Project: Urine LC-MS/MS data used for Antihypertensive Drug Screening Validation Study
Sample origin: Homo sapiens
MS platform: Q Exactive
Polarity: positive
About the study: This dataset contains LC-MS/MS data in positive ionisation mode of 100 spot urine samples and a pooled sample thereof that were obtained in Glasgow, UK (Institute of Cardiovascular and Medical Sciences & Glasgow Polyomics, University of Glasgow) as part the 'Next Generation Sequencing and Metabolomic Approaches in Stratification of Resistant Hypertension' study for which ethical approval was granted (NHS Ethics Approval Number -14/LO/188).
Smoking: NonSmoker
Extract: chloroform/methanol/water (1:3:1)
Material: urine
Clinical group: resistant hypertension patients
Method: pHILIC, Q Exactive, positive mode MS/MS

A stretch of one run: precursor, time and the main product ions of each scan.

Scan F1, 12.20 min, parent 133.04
91.058/1000
90.055/414
115.071/36
88.059/23
130.166/20

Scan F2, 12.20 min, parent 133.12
91.058/1000
90.055/561
88.059/53
115.069/42
87.055/28
116.053/22

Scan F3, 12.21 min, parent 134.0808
92.059/1000
134.082/667
91.058/169
70.066/21

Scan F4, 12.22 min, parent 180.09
56.965/1000
116.002/170
105.034/144
162.077/80
97.991/54
144.065/54
85.029/43
69.034/42
53.039/38
84.044/36
60.044/33

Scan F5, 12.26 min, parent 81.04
54.034/1000
53.998/202

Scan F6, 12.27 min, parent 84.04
56.050/1000

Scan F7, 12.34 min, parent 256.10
165.065/1000
238.092/458
208.084/427
179.079/318
256.104/282
166.073/151
196.083/109
192.088/103
164.058/102
220.084/96
98.058/56
195.074/52
152.057/51
121.051/44
86.035/36
96.055/34
124.051/32
93.033/30

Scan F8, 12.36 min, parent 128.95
83.060/1000
56.050/126

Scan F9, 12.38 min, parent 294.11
203.050/1000
249.053/602
100.021/593
58.995/394
116.016/248
146.027/124
151.094/78
162.022/60
144.011/49
231.050/39
291.223/38
157.033/37
86.989/36
135.111/33
91.054/30

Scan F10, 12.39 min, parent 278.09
218.066/1000
219.087/256
180.102/205
84.081/194
237.082/75
85.084/64
214.126/52
131.090/41
56.937/33
76.102/30

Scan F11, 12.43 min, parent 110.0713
110.072/1000
83.060/815
93.044/498
56.050/312
81.045/95
82.053/87
92.016/19

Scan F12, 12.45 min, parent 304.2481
111.116/1000
69.070/666
199.169/115
55.055/90
53.003/48
83.086/30

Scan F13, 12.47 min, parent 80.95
54.034/1000
53.998/274
80.948/66

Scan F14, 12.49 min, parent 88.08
70.065/1000
71.049/47
71.069/33

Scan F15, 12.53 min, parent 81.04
54.034/1000
53.998/242
60.894/32

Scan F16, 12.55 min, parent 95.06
95.060/1000
53.998/833
54.034/382
68.050/260

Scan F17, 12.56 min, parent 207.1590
89.060/1000
57.070/326
133.086/221
101.096/189
55.054/159
151.096/68
124.087/64
165.113/56
120.081/52
161.071/46
53.003/45
166.073/44
133.077/43
83.085/43
110.062/37
63.091/31
52.989/27

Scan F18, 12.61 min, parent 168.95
128.954/1000
100.075/240
123.055/177
152.068/164
62.982/112
125.108/47
95.060/37
128.036/35
82.065/30
151.048/28
55.928/26
55.017/22

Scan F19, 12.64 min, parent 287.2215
111.116/1000
69.070/861
55.054/190
53.003/42

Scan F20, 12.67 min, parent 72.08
72.081/1000
55.055/396
57.058/207
56.050/18
60.052/10

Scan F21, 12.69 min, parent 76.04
58.066/1000
59.073/593
76.039/44

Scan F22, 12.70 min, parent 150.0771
150.077/1000
122.060/302
96.045/185
86.060/129
94.065/128
68.050/120
69.033/101

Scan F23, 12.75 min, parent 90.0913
72.081/1000
90.091/533
70.065/121

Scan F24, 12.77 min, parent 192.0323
146.027/1000
58.995/657
100.021/433
88.039/226
86.990/166
192.032/140
105.001/109
57.988/38

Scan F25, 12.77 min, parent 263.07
263.073/1000
164.930/418
142.948/104
84.081/55
178.059/43
73.103/26
85.075/24
217.911/23
179.781/23
74.089/20

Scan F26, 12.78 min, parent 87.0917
70.065/1000
87.092/190
53.039/106
58.066/40

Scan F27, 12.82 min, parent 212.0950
212.096/1000
58.065/131
72.081/119
123.011/119
90.092/81
168.068/43
88.075/33
59.049/24
53.002/16
70.065/9
141.021/9

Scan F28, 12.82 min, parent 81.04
54.034/1000
53.998/318
59.032/39

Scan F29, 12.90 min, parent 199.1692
69.070/1000
111.116/783
55.054/155
53.002/102
181.071/38
83.085/33
71.049/25
74.096/24
67.054/22
84.081/20

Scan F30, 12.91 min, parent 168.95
128.953/1000
100.075/169
123.055/144
62.982/61
152.068/59
70.065/37
57.045/22

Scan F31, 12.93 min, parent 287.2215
111.117/1000
69.070/830
55.054/210
71.049/44
53.003/35

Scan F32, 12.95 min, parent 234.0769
187.883/1000
210.899/432
62.929/368
234.077/367
144.993/332
217.108/83
169.872/43
112.073/43
84.081/36

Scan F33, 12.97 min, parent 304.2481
111.116/1000
69.070/745
199.169/125
55.054/105
53.002/46
83.085/31

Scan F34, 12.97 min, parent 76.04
58.066/1000
59.073/572
76.039/195
61.447/31
64.432/29
53.150/28

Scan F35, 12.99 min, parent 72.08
72.081/1000
55.055/356
57.057/186
53.039/13
56.050/9
58.074/9

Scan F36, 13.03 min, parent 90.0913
72.080/1000
90.091/543
70.065/107
73.084/23

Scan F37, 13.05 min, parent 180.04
56.965/1000
116.002/163
105.033/99
97.991/44
134.012/27
106.116/26
139.018/24
106.993/24
162.077/22

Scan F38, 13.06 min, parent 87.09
70.065/1000
87.092/166
53.039/117
58.066/48

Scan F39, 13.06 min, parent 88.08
70.065/1000
71.069/33
71.049/28
60.081/26
53.003/24

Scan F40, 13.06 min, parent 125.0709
125.071/1000
97.076/932
96.068/901
95.060/227
81.045/115

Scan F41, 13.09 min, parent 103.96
62.982/1000
58.065/855
86.060/78
75.933/47

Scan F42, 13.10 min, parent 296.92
128.953/1000
234.919/127
62.982/103
234.956/34
223.962/23
65.024/22
262.072/20

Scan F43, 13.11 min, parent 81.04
54.034/1000
53.998/273
73.044/40
66.996/38

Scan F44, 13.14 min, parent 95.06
53.998/1000
95.060/977
54.034/489
68.050/92
67.029/41

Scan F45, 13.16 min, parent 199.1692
69.070/1000
111.116/669
55.054/141
53.002/88
83.086/55
156.065/21

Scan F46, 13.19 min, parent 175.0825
60.056/1000
87.055/524
175.083/504
158.057/252
70.029/228
99.007/192
116.034/185
98.023/133
133.061/116
112.050/110
88.039/103
74.024/101
70.065/44
116.046/42
157.072/40
98.035/39
115.049/30
140.046/26

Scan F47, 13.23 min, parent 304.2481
111.116/1000
69.070/790
199.168/129
55.054/93
53.002/59

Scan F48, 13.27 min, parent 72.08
72.081/1000
55.055/382
57.058/179
56.050/10

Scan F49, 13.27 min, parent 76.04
58.065/1000
59.073/526
76.039/29
73.800/20

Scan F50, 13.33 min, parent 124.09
124.087/1000
83.060/319
96.043/81
99.102/59
77.877/51

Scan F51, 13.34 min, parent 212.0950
212.096/1000
58.065/158
123.011/126
72.081/122
90.091/75
168.068/38
88.075/38
59.049/26
53.002/21
166.055/6

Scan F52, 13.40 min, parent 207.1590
89.059/1000
57.070/345
55.055/178
124.087/100
101.096/86
151.098/82
133.086/81
145.122/47
83.085/45
94.061/41
65.032/40
73.090/36

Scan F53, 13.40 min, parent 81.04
54.034/1000
53.998/273
66.998/48

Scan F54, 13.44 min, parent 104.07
58.066/1000
62.982/782
104.070/138
86.060/68
60.081/50

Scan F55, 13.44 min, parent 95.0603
95.060/1000
53.998/943
54.034/362
68.050/179

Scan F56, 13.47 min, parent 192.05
84.044/1000
82.029/609
128.034/246
156.030/185
56.050/169
174.040/155
130.050/146
85.029/143
110.024/94
102.055/79
141.942/48
87.884/38
128.025/35

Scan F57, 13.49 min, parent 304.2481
111.116/1000
69.070/788
199.168/140
55.055/119
53.003/60
83.086/42
92.057/31
137.079/30
91.054/21

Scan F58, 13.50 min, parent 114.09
86.071/1000
114.091/809
104.082/98
72.044/80
63.883/59

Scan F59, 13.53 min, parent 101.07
59.061/1000
84.081/153
60.044/101
57.070/38
101.070/37

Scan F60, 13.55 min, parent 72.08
72.081/1000
55.055/317
57.057/175
56.050/21

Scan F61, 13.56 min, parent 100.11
100.112/1000
55.054/412
83.085/325
72.081/255

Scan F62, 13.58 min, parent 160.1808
72.081/1000
126.128/155
160.181/108
100.075/59

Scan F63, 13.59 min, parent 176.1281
176.127/1000
117.055/849
85.029/436
102.091/95
57.034/81
60.081/73
71.049/21
99.044/20
81.033/19
130.098/18
81.094/18

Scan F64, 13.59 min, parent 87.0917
70.065/1000
87.092/140
53.039/125
58.065/27

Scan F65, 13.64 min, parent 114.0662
114.066/1000
86.071/130
104.081/18
97.005/12
82.038/11

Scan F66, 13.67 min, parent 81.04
54.034/1000
53.998/229
55.083/39

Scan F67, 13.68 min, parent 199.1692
69.070/1000
111.116/707
55.054/145
53.002/114
71.049/22
74.096/22
83.085/20

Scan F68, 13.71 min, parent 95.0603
95.061/1000
53.998/881
54.034/493
68.050/94
91.036/40

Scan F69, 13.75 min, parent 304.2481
111.116/1000
69.070/746
55.054/122
199.169/111
53.002/48
83.085/26

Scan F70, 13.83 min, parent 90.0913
72.081/1000
90.091/472
70.065/102
73.084/43

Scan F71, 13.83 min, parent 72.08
72.081/1000
55.055/372
57.057/182
56.050/14
58.814/10

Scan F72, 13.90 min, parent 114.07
86.071/1000
85.077/95

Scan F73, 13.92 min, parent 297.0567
128.953/1000
117.040/462
184.044/438
119.019/406
135.050/388
189.024/273
145.034/263
168.051/245
100.024/225
161.029/198
158.066/137
212.040/134
137.029/129
140.056/122
163.046/91
234.919/84
143.020/80
118.035/72

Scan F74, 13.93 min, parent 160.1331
72.081/1000
101.060/346
83.049/289
160.133/206
126.128/135
60.081/80
55.054/44
102.091/41
70.065/34
